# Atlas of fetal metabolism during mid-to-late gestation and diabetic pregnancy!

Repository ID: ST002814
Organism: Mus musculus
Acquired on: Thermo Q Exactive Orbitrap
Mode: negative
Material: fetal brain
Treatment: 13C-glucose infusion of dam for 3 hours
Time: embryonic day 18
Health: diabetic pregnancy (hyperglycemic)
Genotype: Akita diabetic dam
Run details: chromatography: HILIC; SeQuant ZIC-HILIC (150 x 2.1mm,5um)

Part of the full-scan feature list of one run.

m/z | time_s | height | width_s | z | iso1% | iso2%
181.958 | 939 | 1.7e4 | 198 | - | - | -
192.975 | 939 | 1.2e4 | 127 | - | - | -
118.008 | 939 | 1.1e4 | 191 | - | - | -
346.876 | 943 | 1.5e4 | 85 | - | - | -
194.951 | 946 | 9.6e4 | 120 | - | - | -
182.982 | 946 | 1.6e4 | 42 | - | - | -
156.954 | 946 | 1.3e4 | 198 | - | - | -
180.957 | 950 | 1.3e5 | 208 | - | - | -
183.029 | 950 | 8.1e4 | 56 | - | - | -
290.029 | 950 | 3.9e4 | 191 | - | - | -
182.977 | 950 | 1.6e4 | 174 | - | - | -
156.951 | 950 | 1.3e4 | 159 | - | - | -
234.932 | 953 | 1.6e4 | 208 | - | - | -
222.914 | 957 | 1.4e5 | 194 | - | - | -
182.935 | 957 | 9.2e4 | 21 | - | - | -
376.860 | 957 | 4.1e4 | 60 | - | - | -
189.958 | 957 | 2.3e4 | 205 | - | - | -
200.941 | 957 | 1.9e4 | 67 | - | - | -
224.947 | 957 | 1.7e4 | 191 | - | - | -
255.918 | 957 | 1.5e4 | 145 | - | - | -
442.831 | 957 | 1.4e4 | 42 | - | - | -
294.911 | 961 | 3.6e4 | 81 | - | - | -
320.890 | 961 | 1.7e4 | 74 | - | - | -
300.904 | 961 | 1.6e4 | 67 | - | - | -
520.808 | 961 | 1.6e4 | 56 | - | - | -
344.852 | 961 | 1.4e4 | 67 | - | - | -
224.915 | 964 | 4.8e4 | 66 | - | - | -
306.897 | 964 | 4.0e4 | 56 | - | - | -
182.995 | 964 | 3.0e4 | 36 | - | - | -
272.018 | 964 | 2.3e4 | 211 | - | - | -
94.969 | 964 | 1.9e4 | 78 | - | - | -
260.923 | 964 | 1.8e4 | 60 | - | - | -
460.842 | 964 | 1.7e4 | 56 | - | - | -
299.887 | 964 | 1.3e4 | 39 | - | - | -
234.944 | 968 | 3.6e4 | 56 | - | - | -
276.901 | 968 | 2.4e4 | 63 | - | - | -
410.823 | 968 | 1.2e4 | 35 | - | - | -
288.886 | 971 | 3.9e4 | 63 | - | - | -
316.893 | 971 | 1.8e4 | 46 | - | - | -
231.914 | 971 | 1.1e4 | 205 | - | - | -
246.929 | 974 | 1.4e5 | 59 | 1 | 14 | 17
328.878 | 974 | 9.0e4 | 49 | - | - | -
312.901 | 974 | 8.2e4 | 45 | - | - | -
312.011 | 974 | 5.9e4 | 59 | - | - | -
262.907 | 974 | 5.2e4 | 59 | - | - | -
247.911 | 974 | 2.3e4 | 42 | - | - | -
342.872 | 974 | 2.0e4 | 46 | - | - | -
482.825 | 974 | 2.0e4 | 34 | - | - | -
227.915 | 974 | 1.8e4 | 49 | - | - | -
323.874 | 974 | 1.6e4 | 39 | - | - | -
382.864 | 974 | 1.5e4 | 35 | - | - | -
308.881 | 974 | 1.2e4 | 24 | - | - | -
394.849 | 978 | 7.7e4 | 27 | - | - | -
352.893 | 978 | 4.6e4 | 41 | - | - | -
377.982 | 978 | 3.8e4 | 45 | - | - | -
264.908 | 978 | 3.5e4 | 56 | - | - | -
300.916 | 978 | 3.1e4 | 42 | - | - | -
238.912 | 978 | 2.6e4 | 17 | - | - | -
368.868 | 978 | 2.5e4 | 21 | - | - | -
448.836 | 978 | 2.5e4 | 24 | - | - | -
426.855 | 978 | 2.4e4 | 38 | - | - | -
318.888 | 978 | 2.3e4 | 17 | - | - | -
335.883 | 978 | 2.1e4 | 13 | - | - | -
330.880 | 978 | 1.9e4 | 38 | - | - | -
417.975 | 978 | 1.9e4 | 31 | - | - | -
429.837 | 978 | 1.6e4 | 28 | - | - | -
266.929 | 981 | 9.3e4 | 45 | - | - | -
291.895 | 981 | 8.7e4 | 20 | - | - | -
250.920 | 981 | 7.8e4 | 20 | - | - | -
332.900 | 981 | 6.0e4 | 27 | - | - | -
418.866 | 981 | 6.0e4 | 20 | - | - | -
434.842 | 981 | 5.2e4 | 24 | - | - | -
239.929 | 981 | 4.3e4 | 24 | - | - | -
500.813 | 981 | 4.2e4 | 17 | - | - | -
378.873 | 981 | 4.0e4 | 20 | - | - | -
283.906 | 981 | 3.8e4 | 17 | - | - | -
370.872 | 981 | 3.2e4 | 20 | - | - | -
306.921 | 981 | 3.2e4 | 24 | - | - | -
441.845 | 981 | 2.7e4 | 14 | - | - | -
146.965 | 981 | 2.7e4 | 35 | - | - | -
258.909 | 981 | 2.6e4 | 17 | - | - | -
388.865 | 981 | 2.6e4 | 13 | - | - | -
371.870 | 981 | 2.5e4 | 14 | - | - | -
292.909 | 981 | 2.4e4 | 48 | - | - | -
304.901 | 981 | 2.4e4 | 20 | - | - | -
338.884 | 981 | 2.3e4 | 14 | - | - | -
286.922 | 981 | 2.0e4 | 49 | - | - | -
295.922 | 981 | 1.8e4 | 21 | - | - | -
352.863 | 981 | 1.6e4 | 13 | - | - | -
356.884 | 985 | 1.1e5 | 17 | - | - | -
303.902 | 985 | 1.0e5 | 20 | - | - | -
462.848 | 985 | 9.1e4 | 17 | - | - | -
364.872 | 985 | 9.0e4 | 21 | - | - | -
344.876 | 985 | 8.7e4 | 24 | - | - | -
409.866 | 985 | 8.6e4 | 17 | - | - | -
389.869 | 985 | 8.4e4 | 17 | - | - | -
372.893 | 985 | 8.0e4 | 20 | - | - | -
417.854 | 985 | 7.9e4 | 17 | - | - | -
311.890 | 985 | 6.9e4 | 20 | - | - | -
503.822 | 985 | 5.7e4 | 24 | - | - | -
